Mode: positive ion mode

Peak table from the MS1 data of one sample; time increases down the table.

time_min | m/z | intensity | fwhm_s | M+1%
13.46 | 466.265 | 1.3e1 | 3 | -
13.47 | 141.988 | 2.8e1 | 6 | -
13.47 | 130.968 | 7.1e0 | 7 | -
13.47 | 491.260 | 6.1e0 | 4 | -
13.48 | 528.447 | 2.0e0 | 3 | -
13.49 | 165.991 | 1.7e1 | 3 | -
13.49 | 100.963 | 1.0e1 | 5 | -
13.49 | 224.992 | 5.1e0 | 5 | -
13.50 | 113.015 | 3.1e1 | 21 | -
13.50 | 541.197 | 1.5e1 | 5 | -
13.50 | 144.988 | 1.2e1 | 4 | -
13.50 | 124.967 | 7.1e0 | 6 | -
13.50 | 101.506 | 7.1e0 | 3 | -
13.50 | 130.972 | 6.2e0 | 8 | -
13.50 | 114.973 | 3.0e0 | 6 | -
13.51 | 101.072 | 1.8e1 | 11 | -
13.51 | 101.014 | 7.1e0 | 3 | -
13.52 | 110.019 | 3.4e1 | 46 | -
13.52 | 223.988 | 1.9e1 | 4 | -
13.53 | 354.926 | 7.1e0 | 4 | -
13.54 | 149.022 | 6.1e0 | 4 | -
13.55 | 128.954 | 1.1e1 | 4 | -
13.55 | 290.612 | 1.1e1 | 5 | -
13.55 | 491.275 | 6.1e0 | 2 | -
13.55 | 111.758 | 4.1e0 | 2 | -
13.56 | 100.967 | 8.1e0 | 6 | -
13.56 | 540.183 | 7.8e0 | 5 | -
13.56 | 465.266 | 3.5e1 | 17 | -
13.56 | 312.262 | 2.8e1 | 13 | -
13.56 | 111.904 | 4.1e0 | 4 | -
13.56 | 102.013 | 4.1e0 | 5 | -
13.56 | 496.405 | 3.0e0 | 4 | -
13.56 | 338.271 | 3.0e0 | 3 | -
13.57 | 112.519 | 2.4e1 | 13 | -
13.57 | 111.982 | 6.9e0 | 5 | -
13.58 | 182.968 | 2.7e1 | 3 | -
13.58 | 140.997 | 2.6e1 | 7 | -
13.58 | 505.261 | 2.2e1 | 4 | -
13.58 | 338.271 | 3.0e0 | 3 | -
13.60 | 125.965 | 6.8e0 | 5 | -
13.61 | 312.266 | 2.9e1 | 9 | -
13.61 | 113.965 | 1.6e1 | 6 | -
13.61 | 117.960 | 1.1e1 | 4 | -
13.61 | 126.968 | 7.1e0 | 4 | -
13.61 | 639.152 | 5.1e0 | 4 | -
13.61 | 102.507 | 7.1e0 | 6 | -
13.61 | 102.091 | 5.1e0 | 5 | -
13.61 | 111.675 | 4.1e0 | 4 | -
13.63 | 112.873 | 5.1e0 | 3 | -
13.64 | 146.978 | 7.1e0 | 7 | -
13.64 | 614.490 | 5.1e0 | 4 | -
13.64 | 494.793 | 4.1e0 | 4 | -
13.64 | 263.896 | 3.0e0 | 5 | -
13.64 | 110.829 | 3.0e0 | 6 | -
13.64 | 158.003 | 3.0e0 | 5 | -
13.65 | 145.961 | 1.9e1 | 9 | -
13.65 | 336.331 | 5.1e0 | 3 | -
13.65 | 111.112 | 5.1e0 | 4 | -
13.66 | 154.978 | 1.2e1 | 4 | -
13.66 | 615.482 | 6.1e0 | 5 | -
13.66 | 112.971 | 6.1e0 | 4 | -
13.66 | 108.025 | 3.0e0 | 6 | -
13.66 | 633.465 | 2.0e0 | 6 | -
13.67 | 541.183 | 1.6e1 | 3 | -
13.69 | 117.964 | 1.3e1 | 9 | -
13.69 | 101.508 | 1.2e1 | 3 | -
13.69 | 796.526 | 6.1e0 | 5 | -
13.69 | 100.956 | 5.4e0 | 6 | -
13.69 | 506.265 | 5.1e0 | 5 | -
13.70 | 223.992 | 2.4e1 | 18 | -
13.71 | 447.254 | 3.6e1 | 17 | -
13.71 | 539.195 | 1.9e1 | 3 | -
13.72 | 505.253 | 2.2e1 | 6 | -
13.72 | 100.011 | 1.6e1 | 5 | -
13.74 | 716.197 | 4.1e0 | 4 | -
13.75 | 619.452 | 5.1e0 | 7 | -
13.75 | 116.972 | 3.0e0 | 6 | -
13.76 | 125.970 | 6.1e0 | 6 | -
13.76 | 108.017 | 3.0e0 | 4 | -
13.77 | 606.599 | 4.1e0 | 4 | -
13.77 | 751.506 | 9.1e0 | 5 | -
13.77 | 125.965 | 9.1e0 | 9 | -
13.78 | 115.967 | 2.7e1 | 21 | -
13.78 | 113.016 | 2.7e1 | 13 | -
13.78 | 302.969 | 1.2e1 | 4 | -
13.78 | 452.390 | 1.0e1 | 6 | -
13.79 | 158.960 | 1.9e1 | 8 | -
13.79 | 112.962 | 5.1e0 | 3 | -
13.81 | 113.968 | 1.6e1 | 5 | -
13.81 | 541.197 | 1.2e1 | 4 | -
13.81 | 429.308 | 8.1e0 | 5 | -
13.81 | 101.008 | 8.1e0 | 4 | -
13.82 | 144.986 | 1.3e1 | 5 | -
13.83 | 158.965 | 2.0e1 | 6 | -
13.83 | 312.264 | 1.4e1 | 4 | -
13.83 | 313.912 | 8.1e0 | 5 | -
13.83 | 113.519 | 4.1e0 | 6 | -
13.83 | 101.074 | 1.5e1 | 9 | -
13.83 | 795.560 | 1.2e1 | 9 | -
13.83 | 224.985 | 7.1e0 | 5 | -
13.83 | 336.309 | 5.1e0 | 5 | -
13.83 | 111.852 | 5.1e0 | 4 | -
13.84 | 241.883 | 2.0e1 | 4 | -
13.84 | 270.095 | 6.1e0 | 4 | -
13.85 | 142.995 | 2.2e1 | 5 | -
13.85 | 128.952 | 1.1e1 | 7 | -
13.85 | 161.967 | 8.1e0 | 7 | -
13.85 | 124.962 | 7.1e0 | 6 | -
13.85 | 394.355 | 5.1e0 | 4 | -
13.86 | 256.919 | 1.3e1 | 4 | -
13.86 | 171.149 | 2.0e0 | 3 | -
13.86 | 102.039 | 2.0e0 | 5 | -
13.87 | 350.335 | 3.0e0 | 5 | -
13.88 | 141.001 | 3.8e1 | 6 | -
13.88 | 138.983 | 9.3e0 | 4 | -
13.88 | 114.015 | 9.1e0 | 12 | -
13.88 | 716.571 | 6.1e0 | 7 | -
13.88 | 131.531 | 4.1e0 | 5 | -
13.88 | 241.886 | 1.8e1 | 5 | -
13.88 | 154.971 | 1.3e1 | 4 | -
13.88 | 117.966 | 9.1e0 | 3 | -
13.88 | 291.898 | 7.4e0 | 5 | -
13.89 | 164.001 | 4.1e0 | 4 | -
13.90 | 144.983 | 1.6e1 | 6 | -
13.90 | 244.885 | 1.0e1 | 4 | -
13.90 | 293.890 | 5.3e0 | 4 | -
13.91 | 100.013 | 1.9e1 | 19 | -
13.91 | 101.509 | 1.3e1 | 13 | -
13.91 | 101.009 | 9.0e0 | 5 | -
13.91 | 443.342 | 8.1e0 | 10 | -
13.91 | 313.897 | 7.1e0 | 3 | -
13.91 | 391.833 | 6.1e0 | 5 | -
13.91 | 111.631 | 2.0e0 | 4 | -
13.92 | 223.990 | 2.1e1 | 7 | -
13.92 | 102.031 | 3.0e0 | 2 | -
13.93 | 447.263 | 6.1e0 | 4 | -
13.93 | 103.957 | 3.0e0 | 4 | -
13.94 | 145.956 | 2.7e1 | 4 | -
13.94 | 414.777 | 3.0e0 | 4 | -
13.94 | 544.471 | 2.0e0 | 5 | -
13.94 | 115.967 | 2.4e1 | 14 | -
13.95 | 183.962 | 9.4e0 | 3 | -
13.95 | 408.381 | 8.1e0 | 5 | -
13.97 | 142.994 | 2.1e1 | 5 | -
13.97 | 834.599 | 5.3e0 | 4 | -
13.98 | 245.880 | 2.6e1 | 7 | -
13.98 | 113.965 | 1.2e1 | 11 | -
13.98 | 112.438 | 4.1e0 | 4 | -
13.99 | 110.979 | 6.1e0 | 6 | -
14.00 | 286.911 | 1.1e1 | 4 | -
14.00 | 195.992 | 3.5e0 | 5 | -
14.01 | 158.970 | 2.4e1 | 8 | -
14.01 | 495.177 | 9.7e0 | 4 | -
14.01 | 125.968 | 5.8e0 | 4 | -
14.01 | 708.487 | 4.1e0 | 5 | -
14.02 | 485.120 | 3.0e1 | 8 | -
14.02 | 145.952 | 2.4e1 | 3 | -
14.02 | 165.994 | 2.2e1 | 5 | -
14.02 | 297.087 | 1.7e1 | 5 | -
14.02 | 101.006 | 7.0e0 | 4 | -
14.02 | 571.453 | 6.1e0 | 5 | -
14.02 | 564.557 | 6.0e0 | 6 | -
14.03 | 149.039 | 1.1e1 | 4 | -
14.03 | 114.018 | 8.1e0 | 5 | -
14.04 | 241.886 | 2.0e1 | 5 | -
14.05 | 141.988 | 3.2e1 | 5 | -
14.05 | 508.184 | 1.5e1 | 7 | -
14.06 | 102.130 | 1.1e1 | 7 | -
14.06 | 101.010 | 1.0e1 | 9 | -
14.07 | 142.997 | 1.7e1 | 5 | -
14.08 | 138.972 | 1.2e1 | 6 | -
14.08 | 355.281 | 7.1e0 | 5 | -
14.09 | 113.017 | 3.1e1 | 16 | -
14.09 | 284.913 | 2.1e1 | 9 | -
14.09 | 145.957 | 1.9e1 | 7 | -
14.10 | 101.507 | 9.1e0 | 4 | -
14.10 | 504.463 | 5.1e0 | 6 | -
14.11 | 422.382 | 9.1e0 | 5 | -
14.11 | 183.957 | 5.1e0 | 3 | -
14.12 | 100.078 | 4.1e0 | 5 | -
14.16 | 311.259 | 2.1e1 | 4 | -
14.16 | 224.992 | 8.1e0 | 3 | -
14.16 | 116.972 | 6.1e0 | 4 | -
14.16 | 795.538 | 5.1e0 | 3 | -
14.16 | 111.979 | 4.1e0 | 4 | -
14.17 | 100.012 | 2.2e1 | 8 | -
14.17 | 223.986 | 2.0e1 | 4 | -
14.17 | 338.345 | 8.1e0 | 4 | -
14.18 | 113.018 | 2.9e1 | 9 | -
14.18 | 115.967 | 2.2e1 | 10 | -
14.18 | 110.020 | 2.0e1 | 14 | -
14.19 | 541.185 | 1.5e1 | 9 | -
14.19 | 270.606 | 6.1e0 | 4 | -
14.19 | 149.027 | 5.1e0 | 5 | -
14.20 | 138.979 | 1.1e1 | 8 | -
14.20 | 156.994 | 9.8e0 | 8 | -
14.20 | 125.964 | 7.1e0 | 5 | -
14.20 | 146.988 | 7.1e0 | 3 | -
14.21 | 422.389 | 1.0e1 | 4 | -
14.21 | 142.989 | 2.1e1 | 11 | -
